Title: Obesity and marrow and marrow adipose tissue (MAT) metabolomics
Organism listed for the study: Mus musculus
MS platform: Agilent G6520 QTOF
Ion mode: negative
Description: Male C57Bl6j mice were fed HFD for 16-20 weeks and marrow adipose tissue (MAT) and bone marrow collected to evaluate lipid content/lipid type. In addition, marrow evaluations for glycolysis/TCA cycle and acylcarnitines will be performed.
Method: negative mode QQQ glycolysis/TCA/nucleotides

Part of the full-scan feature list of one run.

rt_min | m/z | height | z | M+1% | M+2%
21.73 | 312.907 | 2.4e3 | - | - | -
21.73 | 352.859 | 1.3e3 | - | - | -
21.78 | 370.870 | 2.3e3 | - | - | -
21.81 | 59.014 | 1.3e3 | - | - | -
21.84 | 198.954 | 1.1e3 | - | - | -
21.86 | 407.282 | 1.3e3 | - | - | -
21.88 | 338.993 | 1.5e3 | - | - | -
21.89 | 345.011 | 2.6e3 | - | - | -
21.96 | 462.270 | 1.2e3 | - | - | -
21.96 | 289.909 | 1.2e3 | - | - | -
22.01 | 830.103 | 9.5e2 | - | - | -
22.04 | 808.119 | 6.3e3 | 1 | 29 | 12
22.04 | 403.556 | 3.4e3 | 2 | 45 | -
22.08 | 160.841 | 1.0e3 | - | - | -
22.08 | 534.811 | 9.0e2 | - | - | -
22.13 | 366.888 | 2.2e3 | - | - | -
22.14 | 474.844 | 9.6e2 | - | - | -
22.24 | 289.909 | 9.0e2 | - | - | -
22.31 | 198.952 | 1.0e3 | - | - | -
22.32 | 442.019 | 3.5e3 | 1 | 12 | -
22.34 | 59.014 | 2.4e3 | - | - | -
22.34 | 330.923 | 9.5e2 | - | - | -
22.51 | 294.890 | 1.1e3 | - | - | -
22.51 | 207.070 | 9.8e2 | - | - | -
22.51 | 407.283 | 8.9e2 | - | - | -
22.54 | 289.910 | 9.6e2 | - | - | -
22.56 | 337.899 | 9.5e2 | - | - | -
22.57 | 160.842 | 1.4e3 | - | - | -
22.64 | 352.859 | 1.2e3 | - | - | -
22.81 | 268.903 | 9.6e2 | - | - | -
22.92 | 488.290 | 9.8e2 | - | - | -
22.94 | 247.043 | 9.9e2 | - | - | -
23.04 | 311.905 | 1.4e3 | - | - | -
23.09 | 489.277 | 1.5e3 | - | - | -
23.35 | 488.285 | 9.7e2 | - | - | -
23.37 | 397.866 | 9.4e2 | - | - | -
23.40 | 283.266 | 2.0e3 | - | - | -
23.52 | 489.279 | 1.4e3 | - | - | -
23.62 | 59.014 | 1.2e3 | - | - | -
23.72 | 59.014 | 1.5e3 | - | - | -
23.82 | 247.041 | 1.3e3 | - | - | -
23.87 | 442.872 | 9.5e2 | - | - | -
23.95 | 207.068 | 9.3e2 | - | - | -
24.03 | 505.991 | 2.7e3 | 1 | 15 | -
24.03 | 283.265 | 2.2e3 | - | - | -
24.08 | 59.014 | 2.9e3 | - | - | -
24.10 | 247.043 | 1.1e3 | - | - | -
24.10 | 330.920 | 1.0e3 | - | - | -
24.12 | 371.870 | 8.8e2 | - | - | -
24.20 | 59.014 | 3.2e3 | - | - | -
24.20 | 247.041 | 1.2e3 | - | - | -
24.23 | 207.071 | 1.2e3 | - | - | -
24.28 | 293.892 | 1.2e3 | - | - | -
24.45 | 442.868 | 1.1e3 | - | - | -
24.46 | 59.014 | 2.0e3 | - | - | -
24.48 | 207.069 | 9.5e2 | - | - | -
24.50 | 364.890 | 4.2e3 | - | - | -
24.50 | 489.283 | 1.1e3 | - | - | -
24.50 | 463.268 | 1.1e3 | - | - | -
24.50 | 338.898 | 8.8e2 | - | - | -
24.53 | 268.902 | 8.9e2 | - | - | -
24.61 | 59.014 | 1.7e3 | - | - | -
24.65 | 293.892 | 1.2e3 | - | - | -
24.73 | 337.899 | 1.3e3 | - | - | -
24.75 | 173.958 | 1.5e3 | - | - | -
24.76 | 293.894 | 1.0e3 | - | - | -
24.86 | 521.986 | 1.5e3 | - | - | -
24.86 | 489.279 | 1.2e3 | - | - | -
24.96 | 128.035 | 1.1e3 | - | - | -
24.96 | 330.920 | 1.1e3 | - | - | -
24.98 | 258.922 | 3.5e3 | - | - | -
24.98 | 335.903 | 1.1e3 | - | - | -
25.09 | 59.014 | 1.8e3 | - | - | -
25.11 | 289.909 | 9.3e2 | - | - | -
25.13 | 312.907 | 2.8e3 | - | - | -
25.13 | 397.865 | 1.1e3 | - | - | -
25.14 | 311.906 | 1.5e3 | - | - | -
25.23 | 247.042 | 1.6e3 | - | - | -
25.23 | 294.891 | 1.0e3 | - | - | -
25.24 | 412.825 | 1.3e3 | - | - | -
25.31 | 174.956 | 1.4e3 | - | - | -
25.31 | 257.926 | 8.9e2 | - | - | -
25.43 | 338.895 | 9.0e2 | - | - | -
25.56 | 247.044 | 1.3e3 | - | - | -
25.64 | 338.898 | 9.3e2 | - | - | -
25.79 | 474.843 | 1.9e3 | - | - | -
25.79 | 294.890 | 1.2e3 | - | - | -
25.79 | 365.890 | 9.9e2 | - | - | -
25.79 | 372.868 | 9.0e2 | - | - | -
25.81 | 336.899 | 4.6e3 | - | - | -
25.81 | 371.867 | 9.3e2 | - | - | -
25.87 | 293.892 | 1.2e3 | - | - | -
25.87 | 395.869 | 9.1e2 | - | - | -
25.99 | 371.869 | 1.0e3 | - | - | -
26.09 | 292.892 | 5.1e3 | - | - | -
26.09 | 293.890 | 1.1e3 | - | - | -
26.09 | 128.035 | 1.1e3 | - | - | -
26.11 | 154.947 | 4.8e3 | - | - | -
26.11 | 396.866 | 3.1e3 | - | - | -
26.19 | 59.014 | 1.6e3 | - | - | -
26.19 | 335.903 | 1.3e3 | - | - | -
26.20 | 314.906 | 1.1e3 | - | - | -
26.20 | 338.897 | 1.0e3 | - | - | -
26.24 | 310.903 | 4.0e3 | 1 | 32 | -
26.24 | 370.870 | 2.8e3 | - | - | -
26.24 | 293.892 | 1.2e3 | - | - | -
26.24 | 257.925 | 1.0e3 | - | - | -
26.27 | 172.958 | 1.2e4 | - | - | -
26.27 | 365.892 | 9.8e2 | - | - | -
26.34 | 59.014 | 9.6e2 | - | - | -
26.37 | 534.811 | 1.4e3 | 1 | 36 | -
26.37 | 442.869 | 9.7e2 | - | - | -
26.39 | 352.858 | 1.4e3 | - | - | -
26.39 | 249.032 | 9.6e2 | - | - | -
26.40 | 294.890 | 9.7e2 | - | - | -
26.65 | 59.014 | 1.9e3 | - | - | -
26.69 | 503.276 | 1.3e3 | - | - | -
26.74 | 314.906 | 1.0e3 | - | - | -
26.80 | 470.256 | 9.1e2 | 1 | 33 | 66
26.85 | 268.903 | 8.8e2 | - | - | -
26.93 | 530.322 | 1.1e3 | - | - | -
26.93 | 513.298 | 1.1e3 | - | - | -
26.93 | 330.922 | 9.0e2 | - | - | -
26.95 | 330.978 | 1.0e3 | - | - | -
26.95 | 504.302 | 9.6e2 | - | - | -
26.95 | 230.986 | 9.4e2 | - | - | -
26.98 | 499.281 | 9.4e2 | - | - | -
26.98 | 198.954 | 8.9e2 | - | - | -
27.03 | 477.267 | 9.2e2 | - | - | -
27.03 | 663.346 | 9.1e2 | - | - | -
27.07 | 248.974 | 3.9e4 | 1 | 3 | -
27.07 | 487.285 | 5.8e3 | 1 | 33 | 56
27.07 | 463.269 | 2.2e3 | - | - | -
27.07 | 503.279 | 2.2e3 | - | - | -
27.07 | 380.979 | 2.1e3 | - | - | -
27.07 | 352.859 | 1.2e3 | - | - | -
27.07 | 501.269 | 1.2e3 | - | - | -
27.07 | 268.902 | 1.1e3 | - | - | -
27.07 | 280.984 | 9.7e2 | - | - | -
27.08 | 461.271 | 5.2e3 | - | - | -
27.08 | 444.243 | 1.3e3 | - | - | -
27.08 | 473.271 | 1.0e3 | - | - | -
27.10 | 433.297 | 2.5e3 | 1 | 32 | -
27.10 | 430.977 | 1.3e3 | - | - | -
27.13 | 346.878 | 1.1e3 | - | - | -
27.13 | 470.258 | 1.0e3 | - | - | -
27.17 | 504.293 | 9.2e2 | - | - | -
27.18 | 59.014 | 1.7e3 | - | - | -
27.22 | 421.228 | 2.9e3 | 1 | 30 | -
27.22 | 462.271 | 1.7e3 | - | - | -
27.22 | 249.974 | 1.3e3 | - | - | -
27.22 | 209.935 | 1.0e3 | - | - | -
27.23 | 407.282 | 1.9e3 | - | - | -
27.23 | 265.150 | 1.8e3 | - | - | -
27.23 | 227.203 | 9.7e2 | - | - | -
27.23 | 504.304 | 8.8e2 | - | - | -
27.25 | 289.910 | 9.9e2 | - | - | -
27.27 | 241.218 | 1.1e3 | - | - | -
27.28 | 297.153 | 1.3e3 | - | - | -
27.32 | 281.250 | 1.5e3 | - | - | -
27.32 | 515.286 | 1.1e3 | - | - | -
27.33 | 293.180 | 1.3e3 | - | - | -
27.35 | 311.171 | 3.4e3 | 1 | 20 | -
27.35 | 59.014 | 1.5e3 | - | - | -
27.37 | 256.238 | 1.7e3 | - | - | -
27.40 | 325.187 | 2.0e3 | 1 | 28 | -
27.45 | 284.269 | 1.1e3 | - | - | -
27.45 | 504.295 | 8.8e2 | - | - | -
27.46 | 290.908 | 9.3e2 | - | - | -
27.53 | 473.271 | 9.0e2 | - | - | -
27.55 | 230.987 | 1.1e3 | - | - | -
27.56 | 195.811 | 9.4e2 | - | - | -
27.56 | 504.300 | 9.0e2 | - | - | -
27.70 | 197.808 | 1.2e3 | - | - | -
27.70 | 365.891 | 1.0e3 | - | - | -
27.73 | 488.285 | 1.4e3 | - | - | -
27.75 | 268.903 | 1.4e3 | - | - | -
27.80 | 59.014 | 1.2e3 | - | - | -
27.80 | 173.960 | 9.8e2 | - | - | -
27.83 | 346.879 | 1.1e3 | - | - | -
27.85 | 173.958 | 1.3e3 | - | - | -
27.85 | 339.034 | 1.1e3 | - | - | -
27.93 | 503.278 | 1.5e3 | - | - | -
27.93 | 311.170 | 1.2e3 | - | - | -
27.93 | 501.267 | 1.1e3 | - | - | -
28.01 | 330.921 | 9.6e2 | - | - | -
28.08 | 366.888 | 2.4e3 | - | - | -
28.08 | 287.913 | 2.1e3 | - | - | -
28.13 | 407.285 | 1.0e3 | - | - | -
28.18 | 396.866 | 1.7e3 | - | - | -
28.21 | 407.280 | 9.5e2 | - | - | -
28.23 | 289.910 | 9.8e2 | - | - | -
28.24 | 284.268 | 1.2e3 | - | - | -
28.28 | 268.902 | 1.4e3 | - | - | -
28.28 | 294.891 | 9.3e2 | - | - | -
28.31 | 230.988 | 9.6e2 | - | - | -
28.33 | 293.892 | 1.0e3 | - | - | -
28.34 | 327.017 | 1.1e3 | - | - | -
28.56 | 289.906 | 1.1e3 | - | - | -
28.56 | 284.271 | 9.8e2 | - | - | -
28.66 | 128.035 | 1.5e3 | - | - | -
28.66 | 345.094 | 9.1e2 | - | - | -
28.68 | 209.934 | 9.4e2 | - | - | -
28.77 | 197.808 | 1.2e3 | - | - | -
28.77 | 293.892 | 9.5e2 | - | - | -
28.79 | 325.020 | 2.2e3 | - | - | -
28.81 | 352.859 | 9.0e2 | - | - | -
28.84 | 346.878 | 1.1e3 | - | - | -
28.99 | 501.266 | 9.3e2 | - | - | -
29.06 | 346.881 | 9.5e2 | - | - | -
29.12 | 365.889 | 1.2e3 | - | - | -
29.24 | 463.270 | 9.6e2 | - | - | -
29.44 | 421.227 | 1.2e3 | - | - | -
29.57 | 197.808 | 1.0e3 | - | - | -
29.60 | 339.035 | 9.6e2 | - | - | -
29.99 | 396.867 | 1.3e3 | - | - | -
30.10 | 194.906 | 8.9e2 | - | - | -
30.30 | 209.935 | 8.9e2 | - | - | -
30.37 | 268.902 | 1.1e3 | - | - | -
30.38 | 370.870 | 1.4e3 | - | - | -
30.43 | 249.975 | 8.8e2 | - | - | -
30.47 | 289.909 | 9.9e2 | - | - | -
30.66 | 327.016 | 9.2e2 | - | - | -
30.85 | 256.240 | 9.6e2 | - | - | -
30.85 | 289.908 | 8.9e2 | - | - | -
30.91 | 489.279 | 9.0e2 | - | - | -
31.00 | 311.170 | 1.0e3 | - | - | -
31.08 | 256.237 | 1.0e3 | - | - | -
31.13 | 370.869 | 9.9e2 | - | - | -
31.18 | 396.866 | 1.1e3 | - | - | -
31.34 | 366.886 | 1.2e3 | - | - | -
31.38 | 256.235 | 1.0e3 | - | - | -
31.54 | 194.907 | 1.1e3 | - | - | -
31.59 | 312.907 | 1.4e3 | 1 | 24 | -
31.69 | 366.888 | 1.5e3 | - | - | -
31.71 | 249.976 | 1.1e3 | - | - | -
31.89 | 289.910 | 8.9e2 | - | - | -
32.22 | 281.250 | 1.3e3 | - | - | -
32.24 | 249.974 | 9.6e2 | - | - | -
32.27 | 461.270 | 9.6e2 | - | - | -
32.34 | 249.978 | 1.2e3 | - | - | -
32.36 | 209.935 | 9.2e2 | - | - | -
32.49 | 249.114 | 1.0e3 | - | - | -
32.49 | 325.184 | 8.9e2 | - | - | -
32.51 | 336.900 | 1.6e3 | - | - | -
32.57 | 272.885 | 1.0e3 | - | - | -
32.72 | 249.975 | 1.3e3 | - | - | -
32.79 | 199.805 | 8.9e2 | - | - | -
32.87 | 194.907 | 8.9e2 | - | - | -
32.89 | 461.270 | 9.5e2 | - | - | -
33.07 | 249.112 | 1.0e3 | - | - | -
33.45 | 209.934 | 1.0e3 | - | - | -
33.47 | 268.902 | 1.2e3 | - | - | -
33.72 | 176.045 | 8.8e2 | - | - | -
33.85 | 487.286 | 1.0e3 | - | - | -
33.96 | 256.237 | 1.4e3 | - | - | -
34.43 | 256.239 | 1.1e3 | - | - | -
34.53 | 195.811 | 1.1e3 | - | - | -
34.76 | 364.888 | 2.1e3 | - | - | -
34.86 | 268.900 | 1.1e3 | - | - | -
